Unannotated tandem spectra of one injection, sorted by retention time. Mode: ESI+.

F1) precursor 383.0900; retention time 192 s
365.0510 = 195; 327.0720 = 378; 321.1580 = 133; 310.0060 = 105; 260.1211 = 222; 242.2540 = 330; 241.9160 = 999; 216.0650 = 192; 197.0220 = 176; 154.9940 = 179; 125.9641 = 111; 113.0740 = 147; 80.8870 = 209; 56.9621 = 143

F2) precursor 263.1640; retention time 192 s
263.1671 = 999; 245.2750 = 243; 218.0990 = 168; 216.9480 = 159; 207.1120 = 175; 162.9851 = 283; 122.9851 = 133; 121.1561 = 263; 109.0050 = 229; 105.0810 = 152; 95.0820 = 321; 92.9910 = 138; 80.9840 = 165; 56.9720 = 232

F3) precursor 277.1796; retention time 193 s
260.1220 = 220; 236.0260 = 993; 233.2321 = 202; 222.0520 = 138; 175.0150 = 125; 174.0710 = 146; 159.0400 = 139; 157.8410 = 223; 156.9640 = 227; 148.9561 = 163; 96.9450 = 204; 83.1201 = 128; 59.9210 = 999; 56.9780 = 317

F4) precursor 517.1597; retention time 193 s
499.0661 = 81; 359.0741 = 178; 313.1651 = 80; 285.2100 = 90; 284.8541 = 109; 239.8911 = 59; 239.1140 = 999; 227.0260 = 205; 225.0600 = 633; 221.0590 = 462; 163.9880 = 57; 91.0130 = 162; 74.9021 = 60; 73.0200 = 189

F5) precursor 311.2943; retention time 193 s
293.1170 = 56; 239.1001 = 999; 226.9551 = 116; 225.0060 = 463; 221.1340 = 845; 135.0230 = 41; 111.0920 = 45; 97.0280 = 49; 95.0880 = 51; 90.9690 = 209; 73.0310 = 240; 71.0851 = 77; 69.0420 = 52; 56.9620 = 153

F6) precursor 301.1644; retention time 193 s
283.2240 = 999; 259.9921 = 320; 255.0030 = 661; 242.1041 = 597; 241.7860 = 726; 212.9761 = 786; 199.1090 = 306; 147.0271 = 368; 133.1171 = 303; 113.1140 = 745; 109.1160 = 389; 99.0490 = 742; 56.9600 = 415; 54.9721 = 575

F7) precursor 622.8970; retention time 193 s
591.1870 = 189; 554.3340 = 221; 536.7320 = 180; 528.3531 = 226; 501.8610 = 181; 499.9130 = 257; 486.3580 = 190; 481.9691 = 999; 481.6570 = 259; 481.2890 = 182; 443.1750 = 242; 425.7810 = 179; 358.8340 = 244; 279.0121 = 207

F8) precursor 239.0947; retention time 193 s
222.0400 = 999; 212.0921 = 123; 179.9891 = 197; 158.1460 = 332; 155.8940 = 187; 150.8480 = 143; 105.9520 = 130; 104.9830 = 174; 95.0261 = 128; 91.0680 = 216; 89.0220 = 162; 84.1190 = 126; 73.0050 = 282; 56.9390 = 169

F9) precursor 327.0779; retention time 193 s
310.2290 = 71; 252.0490 = 82; 239.1270 = 999; 230.0671 = 60; 229.0520 = 109; 225.0681 = 279; 221.0910 = 650; 215.1041 = 51; 175.9430 = 54; 153.9130 = 55; 153.0461 = 64; 98.9010 = 461; 91.0700 = 75; 56.9560 = 94

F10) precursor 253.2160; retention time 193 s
235.0820 = 274; 229.0211 = 193; 197.0450 = 999; 179.1021 = 290; 141.0450 = 571; 123.0160 = 272; 109.1030 = 194; 98.9731 = 818; 97.0520 = 249; 95.0510 = 423; 85.0480 = 190; 80.9770 = 242; 69.0370 = 236; 56.9511 = 649

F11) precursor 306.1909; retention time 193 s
288.1271 = 37; 227.0830 = 39; 216.1661 = 35; 201.0920 = 23; 165.0810 = 183; 164.0710 = 297; 143.0311 = 25; 121.0090 = 22; 112.9650 = 55; 99.0270 = 999; 96.9310 = 27; 88.0780 = 55; 73.0350 = 76; 69.0720 = 38

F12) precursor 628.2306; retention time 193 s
370.8411 = 234; 358.8440 = 223; 300.9070 = 369; 300.0620 = 295; 297.0770 = 651; 295.3170 = 274; 241.1100 = 999; 239.9760 = 343; 239.0690 = 261; 227.1811 = 592; 225.0300 = 464; 223.0730 = 605; 221.9420 = 374; 221.1270 = 233

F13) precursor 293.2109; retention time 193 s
265.3311 = 49; 236.9801 = 48; 181.2220 = 60; 149.0621 = 172; 134.9631 = 55; 123.0270 = 62; 121.0220 = 59; 109.0731 = 96; 102.1130 = 60; 101.0530 = 999; 95.0350 = 55; 58.9630 = 272; 56.9150 = 205; 55.0510 = 46

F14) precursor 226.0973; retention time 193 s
209.0640 = 30; 121.0630 = 24; 84.9270 = 20; 83.1060 = 490; 72.9820 = 188; 55.0430 = 999

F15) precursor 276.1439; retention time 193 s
235.1221 = 999; 221.0300 = 232; 217.0760 = 127; 182.9391 = 131; 179.1840 = 130; 178.8450 = 57; 177.0270 = 124; 159.0520 = 186; 156.9771 = 249; 144.9580 = 80; 133.0830 = 143; 121.0761 = 104; 99.0760 = 66; 57.0261 = 259

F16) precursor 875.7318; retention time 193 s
698.9340 = 222; 675.7681 = 190; 631.4840 = 269; 612.1250 = 206; 594.3250 = 199; 544.0161 = 197; 449.6871 = 351; 449.3340 = 999; 281.9210 = 193; 223.0891 = 183; 186.7870 = 184; 133.0680 = 179; 125.0790 = 236; 80.9440 = 220

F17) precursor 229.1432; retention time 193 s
201.9561 = 128; 184.0140 = 76; 156.1950 = 62; 110.9490 = 64; 109.0120 = 229; 101.0901 = 652; 100.0500 = 999; 89.0000 = 96; 73.0571 = 66; 70.0710 = 200; 69.0130 = 155; 58.0060 = 69; 56.9560 = 72; 55.0071 = 110

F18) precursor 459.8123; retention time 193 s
440.1620 = 260; 359.8640 = 241; 300.0251 = 550; 299.1520 = 257; 239.9830 = 280; 239.0930 = 839; 226.0180 = 351; 224.9381 = 999; 221.0970 = 435; 168.0950 = 197; 166.9491 = 440; 150.0010 = 304; 149.0110 = 776; 90.9550 = 231

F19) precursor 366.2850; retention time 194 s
321.9081 = 116; 285.0141 = 125; 284.1510 = 152; 233.0680 = 249; 157.0560 = 272; 142.1071 = 183; 117.0131 = 115; 114.9990 = 127; 101.0510 = 501; 99.1200 = 220; 80.9641 = 128; 71.0790 = 138; 59.0030 = 840; 56.9371 = 999

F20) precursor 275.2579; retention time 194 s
257.0441 = 999; 239.0481 = 503; 229.2201 = 635; 217.1820 = 689; 215.2590 = 582; 203.1601 = 384; 159.1801 = 607; 148.9580 = 716; 135.0401 = 783; 106.9440 = 345; 81.0630 = 540; 70.9850 = 433; 58.9911 = 360; 56.9010 = 696

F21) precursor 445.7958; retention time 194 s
429.9950 = 94; 359.9420 = 999; 359.0470 = 312; 342.0260 = 204; 340.9711 = 78; 204.1551 = 84; 203.0470 = 114; 167.0410 = 103; 149.9110 = 144; 149.0560 = 156; 99.0610 = 330; 91.0080 = 207; 73.9920 = 83; 73.0570 = 253

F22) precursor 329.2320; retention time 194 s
277.0950 = 139; 269.9051 = 106; 267.1690 = 82; 266.0781 = 92; 249.1740 = 161; 241.0641 = 132; 225.1630 = 81; 222.7990 = 119; 173.0081 = 85; 149.0100 = 414; 99.9701 = 85; 98.9160 = 517; 91.0340 = 999; 56.9780 = 161

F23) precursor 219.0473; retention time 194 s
179.0620 = 53; 161.1610 = 70; 151.0680 = 39; 142.9900 = 38; 137.0840 = 69; 133.0730 = 32; 123.1050 = 37; 104.9650 = 57; 95.1021 = 124; 91.0510 = 986; 81.0250 = 30; 74.9990 = 30; 73.0080 = 999; 56.9740 = 41

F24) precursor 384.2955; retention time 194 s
322.8030 = 179; 262.9771 = 164; 242.9881 = 664; 241.9991 = 358; 195.1410 = 208; 174.9921 = 241; 165.0520 = 174; 163.9330 = 207; 142.9430 = 168; 117.1401 = 217; 115.0940 = 200; 102.0830 = 187; 58.9470 = 999; 56.9481 = 581

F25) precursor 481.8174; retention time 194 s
464.1830 = 127; 463.4441 = 146; 443.8820 = 336; 426.1251 = 243; 425.7461 = 999; 407.9520 = 766; 399.1571 = 256; 398.6700 = 173; 379.0361 = 131; 367.7421 = 199; 359.0821 = 252; 341.0821 = 233; 328.6841 = 136; 264.8410 = 133

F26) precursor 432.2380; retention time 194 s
414.3181 = 40; 413.8500 = 108; 361.8380 = 163; 361.1900 = 43; 358.9471 = 47; 346.1060 = 65; 174.9920 = 40; 135.0331 = 320; 132.9630 = 172; 119.1030 = 999; 98.9390 = 98; 89.0660 = 67; 74.9610 = 41; 68.9930 = 52

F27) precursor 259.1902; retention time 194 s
214.9870 = 999; 213.0101 = 264; 183.1120 = 120; 174.8850 = 147; 167.0290 = 169; 158.9250 = 469; 156.8390 = 151; 147.0971 = 142; 128.9420 = 196; 111.1520 = 281; 101.0680 = 212; 99.0550 = 273; 85.9591 = 223; 56.9331 = 119

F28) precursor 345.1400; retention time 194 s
327.1520 = 49; 261.2220 = 49; 254.8170 = 56; 245.2550 = 46; 236.1420 = 40; 222.0950 = 999; 203.9991 = 522; 175.0000 = 47; 151.0770 = 42; 143.0761 = 53; 123.0020 = 64; 94.9880 = 37; 73.0350 = 49; 57.0231 = 60

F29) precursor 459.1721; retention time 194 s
370.3151 = 303; 300.1000 = 741; 299.0950 = 868; 240.1070 = 693; 239.0970 = 982; 226.9300 = 331; 226.0850 = 832; 225.0070 = 999; 222.0950 = 783; 166.9450 = 564; 149.8720 = 377; 149.0560 = 665; 90.9060 = 390; 73.0321 = 357

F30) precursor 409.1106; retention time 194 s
391.3371 = 138; 366.7310 = 59; 348.8050 = 52; 315.0921 = 45; 271.0130 = 890; 237.2451 = 107; 230.8610 = 64; 228.9841 = 999; 222.9430 = 53; 219.1541 = 97; 214.9370 = 44; 209.0190 = 39; 147.0770 = 46; 108.9560 = 43

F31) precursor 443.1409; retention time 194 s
315.2360 = 30; 240.1021 = 40; 239.1301 = 64; 222.0561 = 30; 221.0840 = 30; 203.0950 = 999; 185.1241 = 290; 167.0700 = 20; 149.0681 = 35; 139.1250 = 132; 71.0741 = 140; 56.9450 = 66

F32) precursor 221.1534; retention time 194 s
208.9700 = 54; 177.0080 = 63; 148.9780 = 999; 123.0400 = 26; 120.9990 = 36; 109.0300 = 28; 95.1150 = 32; 93.1031 = 80; 91.0500 = 147; 89.0720 = 27; 81.0730 = 29; 75.0160 = 60; 72.9831 = 174; 56.9481 = 41

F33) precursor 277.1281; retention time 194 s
277.1310 = 967; 259.2631 = 101; 235.2860 = 999; 221.0310 = 212; 203.1070 = 98; 183.0810 = 157; 177.0891 = 128; 171.0380 = 105; 160.9090 = 116; 159.0500 = 249; 157.0090 = 370; 136.9930 = 131; 133.0890 = 139; 99.0120 = 176

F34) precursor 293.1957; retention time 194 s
276.2531 = 175; 259.0280 = 286; 238.0220 = 559; 221.0791 = 569; 202.9820 = 480; 182.2290 = 186; 179.2020 = 227; 171.1580 = 999; 161.0181 = 489; 156.8230 = 996; 114.0910 = 273; 105.0821 = 166; 101.0571 = 886; 87.0230 = 288

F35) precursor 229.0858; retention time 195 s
151.0560 = 81; 142.1760 = 49; 115.0780 = 133; 114.0290 = 164; 109.0650 = 62; 107.9980 = 519; 100.0090 = 999; 97.1230 = 55; 95.0420 = 93; 88.0671 = 95; 71.0520 = 47; 69.0180 = 263; 56.9560 = 48; 55.0601 = 217

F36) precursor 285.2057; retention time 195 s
268.9871 = 614; 216.1161 = 303; 187.9471 = 266; 170.0700 = 385; 159.9380 = 972; 144.0411 = 999; 143.0630 = 505; 142.0661 = 951; 98.9841 = 848; 89.0031 = 327; 87.9930 = 791; 70.9800 = 271; 56.9701 = 461; 54.9221 = 407

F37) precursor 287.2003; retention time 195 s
269.2381 = 269; 268.8911 = 203; 229.1710 = 164; 227.1071 = 138; 161.8820 = 295; 160.9381 = 156; 124.9351 = 194; 119.0610 = 130; 111.0620 = 634; 99.1190 = 999; 85.0071 = 182; 83.0900 = 162; 81.0980 = 144; 69.0610 = 352

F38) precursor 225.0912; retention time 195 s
209.1780 = 58; 123.0500 = 28; 121.0590 = 31; 109.1060 = 36; 107.0200 = 30; 95.0371 = 35; 84.9101 = 21; 83.0090 = 425; 72.9961 = 181; 69.0201 = 34; 56.9901 = 30; 54.9701 = 999

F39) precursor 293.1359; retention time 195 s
237.2441 = 59; 228.9261 = 46; 219.0351 = 92; 148.9980 = 213; 123.0810 = 66; 111.0530 = 69; 109.0371 = 82; 101.0571 = 999; 95.0340 = 58; 81.0780 = 49; 71.0840 = 75; 68.8810 = 45; 58.9590 = 168; 56.9690 = 42

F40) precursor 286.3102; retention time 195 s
244.9540 = 316; 240.0970 = 317; 218.9751 = 458; 216.9330 = 290; 215.1581 = 249; 163.0001 = 702; 160.9180 = 308; 153.0960 = 326; 144.9661 = 828; 125.0240 = 302; 85.0050 = 314; 82.9661 = 387; 69.0401 = 411; 57.0160 = 999

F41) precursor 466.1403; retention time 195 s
432.9810 = 476; 411.9850 = 427; 409.7290 = 366; 393.0351 = 546; 362.8060 = 432; 362.2840 = 999; 360.9320 = 456; 344.9200 = 277; 266.9530 = 256; 223.0900 = 499; 179.0480 = 868; 172.9701 = 320; 148.9471 = 488; 91.0991 = 419

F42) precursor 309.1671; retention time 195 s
291.2540 = 46; 263.2290 = 26; 213.0580 = 36; 151.0251 = 24; 123.0240 = 169; 113.1021 = 24; 108.9930 = 30; 95.0920 = 59; 83.0421 = 44; 81.0620 = 25; 71.0591 = 25; 68.9981 = 26; 58.9891 = 999; 56.9200 = 128

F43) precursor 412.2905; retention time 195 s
403.9510 = 196; 370.0400 = 340; 327.9500 = 428; 327.1220 = 230; 267.0000 = 170; 210.1130 = 510; 155.1511 = 164; 99.9990 = 184; 99.0450 = 304; 86.9850 = 639; 82.9251 = 236; 71.0580 = 221; 58.9860 = 999; 56.9571 = 263

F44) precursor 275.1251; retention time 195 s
257.3010 = 395; 256.9521 = 991; 196.9571 = 750; 172.9270 = 407; 148.8800 = 429; 135.0831 = 417; 121.0531 = 757; 109.1260 = 476; 95.0740 = 487; 89.0741 = 610; 83.0091 = 427; 71.0560 = 999; 56.9330 = 559; 54.9090 = 569

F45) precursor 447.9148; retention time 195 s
430.7391 = 332; 362.1150 = 674; 361.0060 = 481; 359.7380 = 330; 320.8910 = 499; 209.1180 = 398; 148.9290 = 284; 142.0611 = 166; 99.0010 = 999; 93.0001 = 192; 91.0460 = 385; 74.9260 = 198; 73.9840 = 172; 73.0130 = 371

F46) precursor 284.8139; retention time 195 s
268.9680 = 898; 267.0820 = 181; 244.0320 = 260; 215.9650 = 368; 170.0250 = 179; 161.0750 = 179; 159.9070 = 999; 144.0641 = 394; 142.9250 = 209; 142.0961 = 681; 132.1710 = 201; 124.8810 = 164; 99.0290 = 385; 87.9550 = 190

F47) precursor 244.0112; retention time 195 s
233.8610 = 38; 225.9810 = 93; 215.9450 = 153; 188.0281 = 51; 159.9520 = 360; 157.9330 = 72; 140.9870 = 51; 131.9660 = 60; 129.9290 = 98; 116.9160 = 40; 111.9810 = 92; 84.8850 = 70; 83.0461 = 999; 72.9570 = 295

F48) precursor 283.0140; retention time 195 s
142.0780 = 999; 88.0120 = 349; 54.9261 = 103

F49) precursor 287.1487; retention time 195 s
269.1540 = 244; 217.8990 = 258; 199.1650 = 127; 161.9150 = 379; 160.9690 = 267; 125.0180 = 194; 117.0411 = 138; 111.0630 = 478; 99.0150 = 999; 95.1050 = 133; 80.9870 = 125; 72.9330 = 177; 71.0560 = 130; 69.0321 = 575

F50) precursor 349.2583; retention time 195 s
332.4120 = 74; 331.0360 = 76; 291.1221 = 87; 261.1600 = 87; 229.0090 = 539; 221.0401 = 87; 162.9871 = 144; 148.9870 = 337; 147.0190 = 999; 135.0860 = 98; 123.0371 = 75; 119.0801 = 77; 84.9150 = 116; 59.0030 = 131

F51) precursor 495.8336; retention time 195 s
479.0911 = 608; 478.5780 = 999; 478.1051 = 187; 422.7330 = 168; 391.7861 = 124; 356.0090 = 417; 339.9350 = 128; 329.8280 = 237; 323.9240 = 115; 318.2231 = 122; 255.0321 = 141; 236.8550 = 156; 227.1441 = 125; 154.0590 = 150

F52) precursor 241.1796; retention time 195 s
223.0900 = 867; 213.0120 = 648; 197.0280 = 779; 157.0140 = 716; 111.1120 = 521; 109.1080 = 425; 107.1311 = 404; 104.9830 = 466; 97.1080 = 456; 83.0050 = 554; 81.0370 = 404; 69.0141 = 817; 57.0140 = 999; 54.9341 = 863

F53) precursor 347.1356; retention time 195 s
329.2290 = 215; 291.0170 = 186; 287.0961 = 193; 224.0120 = 999; 175.0461 = 206; 151.0121 = 204; 121.0821 = 143; 111.0800 = 139; 108.1070 = 634; 99.0890 = 270; 95.0961 = 254; 91.0630 = 173; 81.0670 = 155; 70.9851 = 139

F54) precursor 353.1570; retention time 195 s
335.2061 = 323; 324.2910 = 136; 225.0920 = 161; 215.1281 = 183; 197.0161 = 114; 154.9891 = 127; 136.0190 = 114; 123.0760 = 170; 100.0371 = 189; 99.0350 = 999; 97.0720 = 224; 91.1190 = 132; 83.0200 = 394; 57.0420 = 326

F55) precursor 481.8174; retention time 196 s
464.8051 = 261; 444.6971 = 381; 426.7960 = 215; 426.2141 = 191; 425.7791 = 165; 409.2941 = 204; 408.8411 = 999; 408.4080 = 321; 390.2440 = 192; 347.1100 = 257; 345.8770 = 278; 342.9671 = 166; 267.0120 = 175; 133.0240 = 185

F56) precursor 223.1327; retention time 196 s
208.8671 = 59; 205.1190 = 42; 176.9821 = 90; 148.9810 = 999; 123.0470 = 44; 121.1100 = 46; 107.1230 = 43; 93.0190 = 101; 92.0220 = 33; 91.0831 = 139; 83.0891 = 26; 74.9801 = 91; 73.0340 = 193; 57.0290 = 44

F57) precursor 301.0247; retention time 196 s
283.1300 = 751; 255.1631 = 208; 242.0390 = 999; 216.0790 = 354; 215.0160 = 358; 211.0220 = 394; 189.1330 = 331; 173.0110 = 314; 161.0041 = 241; 123.0430 = 229; 113.0030 = 235; 110.9980 = 225; 69.0060 = 224; 54.9410 = 362

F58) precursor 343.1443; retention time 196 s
326.9680 = 226; 325.2130 = 170; 289.8550 = 126; 240.1700 = 106; 220.0171 = 215; 202.0660 = 208; 163.0430 = 999; 105.0240 = 514; 100.9951 = 130; 93.0721 = 252; 90.9810 = 882; 74.8791 = 143; 74.0200 = 126; 72.9950 = 988

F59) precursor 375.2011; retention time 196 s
356.9040 = 457; 311.1940 = 209; 288.9191 = 400; 288.1871 = 283; 286.8360 = 312; 244.9720 = 298; 203.0321 = 332; 157.1930 = 268; 137.0431 = 277; 106.8990 = 291; 99.0360 = 999; 90.9790 = 540; 81.0680 = 237; 72.8921 = 245

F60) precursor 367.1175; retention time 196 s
350.0771 = 51; 278.0481 = 27; 273.0710 = 26; 261.7840 = 39; 259.1030 = 31; 245.2131 = 34; 243.8810 = 41; 226.9871 = 48; 191.2300 = 28; 158.9860 = 28; 139.1460 = 26; 137.1140 = 25; 101.0790 = 999; 81.9361 = 29

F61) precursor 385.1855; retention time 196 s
299.9870 = 423; 296.1200 = 229; 245.0831 = 243; 240.0930 = 667; 239.1220 = 424; 228.0500 = 191; 225.9900 = 981; 225.0120 = 999; 222.0520 = 444; 221.1420 = 261; 218.9241 = 193; 168.0060 = 258; 167.0801 = 328; 149.0540 = 253

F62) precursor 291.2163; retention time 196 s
274.1671 = 272; 247.8410 = 348; 229.0380 = 269; 220.0031 = 459; 218.1950 = 260; 215.7510 = 281; 202.0731 = 224; 190.0851 = 409; 136.1160 = 265; 122.0420 = 351; 121.1020 = 999; 85.0450 = 587; 68.8991 = 229; 56.9241 = 553

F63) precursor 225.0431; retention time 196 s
209.1820 = 51; 123.0490 = 49; 121.0540 = 40; 109.0350 = 30; 95.0851 = 27; 83.0490 = 552; 72.9751 = 212; 69.0110 = 25; 56.9801 = 26; 54.9870 = 999

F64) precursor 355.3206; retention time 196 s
339.0180 = 25; 337.0421 = 29; 285.0430 = 999; 268.9370 = 177; 266.9950 = 37; 101.0721 = 27; 95.0111 = 31; 91.0250 = 629; 86.9830 = 32; 74.9951 = 44; 72.9530 = 634; 70.9560 = 33; 67.0560 = 23; 56.9110 = 60

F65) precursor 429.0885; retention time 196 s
204.0520 = 531; 203.0980 = 999; 186.0740 = 143; 185.1100 = 238; 157.0520 = 25; 140.0390 = 209; 139.0970 = 320; 122.0800 = 37; 121.1370 = 145; 72.0490 = 39; 71.0310 = 195; 69.0580 = 20; 58.0100 = 22; 56.9281 = 108

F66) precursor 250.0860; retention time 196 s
232.1670 = 647; 222.0790 = 355; 206.0480 = 379; 204.0271 = 649; 193.9951 = 705; 162.1520 = 482; 161.0780 = 545; 114.9920 = 293; 100.9640 = 852; 97.1290 = 385; 84.0311 = 507; 81.1141 = 999; 70.9970 = 581; 59.0020 = 599

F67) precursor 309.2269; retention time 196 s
238.9841 = 999; 226.9940 = 65; 225.0520 = 422; 221.0840 = 730; 111.0551 = 32; 109.0100 = 34; 97.1010 = 42; 90.9880 = 151; 85.0500 = 28; 82.9790 = 32; 72.9700 = 171; 71.0310 = 35; 69.0130 = 33; 56.9420 = 109

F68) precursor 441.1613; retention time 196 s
435.3380 = 24; 352.0960 = 999; 346.0120 = 21; 329.3030 = 20; 315.1500 = 42; 299.9420 = 32; 226.8300 = 21; 217.2370 = 21; 154.9320 = 20; 124.9481 = 33; 120.9081 = 22; 110.9180 = 29; 96.9430 = 23

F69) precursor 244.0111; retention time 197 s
236.0921 = 107; 229.1591 = 86; 218.0561 = 203; 161.9460 = 434; 147.1150 = 96; 134.1041 = 72; 115.0390 = 999; 114.0131 = 85; 110.9180 = 79; 96.9880 = 125; 83.0451 = 117; 69.0140 = 469; 58.0761 = 70; 54.9080 = 90

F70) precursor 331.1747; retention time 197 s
313.2301 = 44; 229.0551 = 40; 215.0270 = 40; 177.0750 = 39; 175.0100 = 47; 117.0540 = 41; 109.1170 = 47; 107.9960 = 293; 98.9970 = 999; 91.0580 = 53; 83.0271 = 43; 81.0460 = 60; 69.0310 = 60; 54.9321 = 41

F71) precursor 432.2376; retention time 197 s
415.2680 = 160; 414.8321 = 86; 362.8900 = 95; 311.0811 = 92; 210.9641 = 180; 208.8851 = 332; 149.0470 = 479; 135.8980 = 312; 135.0821 = 330; 120.1070 = 647; 119.0940 = 699; 99.0200 = 999; 71.0410 = 492; 56.9160 = 201

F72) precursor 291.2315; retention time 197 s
273.1380 = 338; 255.0240 = 142; 245.1441 = 144; 212.9440 = 263; 197.1450 = 798; 147.1760 = 150; 136.9550 = 187; 123.0380 = 274; 121.0780 = 999; 109.0670 = 207; 105.0130 = 375; 81.0100 = 165; 58.9940 = 163; 56.9070 = 367

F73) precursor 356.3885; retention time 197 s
285.9760 = 999; 285.0060 = 366; 269.8970 = 106; 249.0870 = 130; 160.9950 = 139; 114.1541 = 113; 92.0831 = 144; 91.0900 = 740; 85.0840 = 147; 73.9970 = 128; 73.0360 = 652; 70.9751 = 164; 68.9381 = 105; 56.9310 = 181

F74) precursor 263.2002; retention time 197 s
245.1110 = 378; 235.2430 = 396; 217.8001 = 345; 217.0030 = 817; 189.1741 = 528; 163.1740 = 325; 161.0610 = 999; 148.8970 = 334; 135.0251 = 437; 118.9751 = 445; 108.9750 = 528; 81.0760 = 527; 68.9550 = 336; 57.0061 = 546

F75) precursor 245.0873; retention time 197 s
227.0640 = 222; 221.9000 = 564; 217.0240 = 403; 203.8610 = 310; 189.0841 = 197; 163.0170 = 999; 160.9250 = 516; 144.9321 = 439; 99.0630 = 340; 95.0230 = 225; 83.0300 = 408; 68.9770 = 168; 55.9781 = 168; 54.9400 = 480

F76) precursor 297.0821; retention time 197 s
283.7730 = 166; 281.9720 = 348; 280.2780 = 200; 228.0361 = 999; 226.9810 = 544; 225.8600 = 259; 98.9580 = 334; 98.0380 = 189; 91.0500 = 237; 75.0901 = 221; 71.0070 = 242; 69.0350 = 189; 57.0301 = 362; 54.9551 = 277

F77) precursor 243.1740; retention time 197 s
202.1880 = 312; 197.0560 = 383; 158.8640 = 451; 155.0411 = 505; 147.1571 = 424; 137.1360 = 331; 133.1470 = 367; 123.1520 = 455; 113.0020 = 952; 109.1360 = 498; 102.0300 = 487; 95.1160 = 515; 56.9230 = 577; 54.9350 = 999

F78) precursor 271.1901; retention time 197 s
253.1800 = 309; 229.0140 = 262; 214.9141 = 176; 175.1070 = 263; 161.0580 = 174; 142.0370 = 999; 130.1290 = 415; 123.0940 = 267; 121.1200 = 182; 109.1350 = 315; 99.0090 = 288; 85.0180 = 164; 57.0520 = 462; 54.9941 = 484

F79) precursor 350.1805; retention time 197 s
333.0490 = 322; 332.1871 = 304; 271.9101 = 306; 241.8540 = 274; 230.0670 = 272; 220.0261 = 284; 171.0081 = 999; 148.0451 = 780; 147.0771 = 838; 133.1690 = 368; 113.0870 = 553; 99.1040 = 607; 85.0130 = 282; 56.9531 = 328

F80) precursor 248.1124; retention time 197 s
230.2600 = 499; 224.9560 = 785; 219.9441 = 802; 213.1091 = 608; 203.9420 = 358; 177.0200 = 352; 164.1410 = 897; 144.8661 = 305; 129.0821 = 999; 127.1710 = 313; 126.0240 = 352; 121.1550 = 472; 113.0690 = 339; 108.9420 = 484

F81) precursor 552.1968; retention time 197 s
371.1300 = 507; 301.0670 = 454; 299.0130 = 338; 297.0630 = 299; 295.0960 = 366; 241.0840 = 548; 240.0450 = 531; 238.9780 = 999; 227.0800 = 414; 225.1020 = 544; 223.1150 = 432; 222.0151 = 242; 221.0161 = 679; 166.9040 = 280

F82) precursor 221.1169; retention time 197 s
207.9930 = 62; 204.0300 = 530; 180.1580 = 56; 176.1200 = 72; 165.9180 = 77; 144.0221 = 77; 94.9951 = 92; 92.0670 = 514; 91.1060 = 999; 87.0160 = 78; 74.9400 = 55; 73.9940 = 615; 72.9820 = 898; 57.9540 = 49

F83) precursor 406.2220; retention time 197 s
302.0920 = 409; 300.9621 = 300; 275.9370 = 182; 230.9561 = 275; 230.2401 = 177; 227.2100 = 287; 219.1780 = 302; 178.9870 = 401; 167.9781 = 177; 163.0191 = 464; 135.1410 = 999; 120.1100 = 252; 109.0630 = 210; 71.0870 = 314

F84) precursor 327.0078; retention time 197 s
282.0461 = 72; 251.9530 = 72; 250.9070 = 89; 239.0330 = 879; 230.0551 = 149; 228.9560 = 103; 225.2641 = 168; 224.9141 = 227; 221.0580 = 999; 181.0210 = 74; 142.0510 = 112; 123.1240 = 70; 98.9601 = 655; 56.9630 = 155

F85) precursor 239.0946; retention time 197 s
223.1730 = 358; 213.1891 = 460; 196.9660 = 999; 156.9691 = 436; 125.0541 = 362; 121.0550 = 278; 105.0631 = 382; 97.0401 = 559; 95.0370 = 460; 83.1050 = 494; 69.0580 = 567; 67.0500 = 330; 56.9581 = 764; 54.9920 = 503

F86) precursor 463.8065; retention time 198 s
447.0710 = 126; 443.6801 = 203; 431.0670 = 634; 425.7100 = 463; 408.0240 = 114; 370.1021 = 110; 360.9890 = 999; 359.9080 = 202; 358.9240 = 207; 342.9231 = 195; 149.9980 = 83; 149.0050 = 104; 90.9070 = 179; 72.9120 = 116

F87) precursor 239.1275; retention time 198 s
221.0910 = 999; 211.1010 = 154; 183.0660 = 123; 136.9871 = 114; 133.1320 = 217; 123.0960 = 236; 121.1300 = 147; 104.9920 = 345; 94.9410 = 158; 91.0740 = 575; 89.0200 = 326; 73.0160 = 271; 69.0400 = 118; 57.0210 = 207

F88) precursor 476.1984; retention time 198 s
372.1580 = 884; 356.0610 = 438; 301.0870 = 742; 300.0790 = 656; 242.0130 = 515; 241.0241 = 999; 227.9640 = 559; 227.0141 = 731; 225.9980 = 683; 225.1220 = 648; 222.1281 = 735; 167.0500 = 645; 151.0420 = 521; 149.9601 = 433

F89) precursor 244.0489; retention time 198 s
233.9470 = 51; 226.0690 = 67; 216.0800 = 124; 214.0101 = 92; 169.9571 = 50; 159.9601 = 439; 157.9471 = 98; 131.9880 = 112; 129.9700 = 55; 111.9840 = 124; 84.9800 = 114; 83.0800 = 999; 72.9800 = 280; 54.9300 = 878

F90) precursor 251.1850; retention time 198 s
235.2121 = 823; 234.1120 = 136; 224.1391 = 266; 207.9900 = 118; 196.1170 = 360; 192.9231 = 134; 154.1241 = 167; 149.9920 = 193; 149.0920 = 160; 101.0141 = 237; 98.8891 = 166; 59.9391 = 345; 59.0300 = 999; 56.9930 = 407

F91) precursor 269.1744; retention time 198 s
109.0420 = 24; 99.0201 = 999; 95.0540 = 24; 83.0370 = 35; 80.9900 = 45; 56.9201 = 49; 54.9021 = 300

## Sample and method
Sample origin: Homo sapiens
Mass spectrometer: Orbitrap Eclipse
Preparation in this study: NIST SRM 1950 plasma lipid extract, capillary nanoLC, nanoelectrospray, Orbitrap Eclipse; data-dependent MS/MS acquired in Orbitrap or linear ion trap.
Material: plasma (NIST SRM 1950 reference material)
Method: MS/MS in quadrupole linear ion trap
Dataset: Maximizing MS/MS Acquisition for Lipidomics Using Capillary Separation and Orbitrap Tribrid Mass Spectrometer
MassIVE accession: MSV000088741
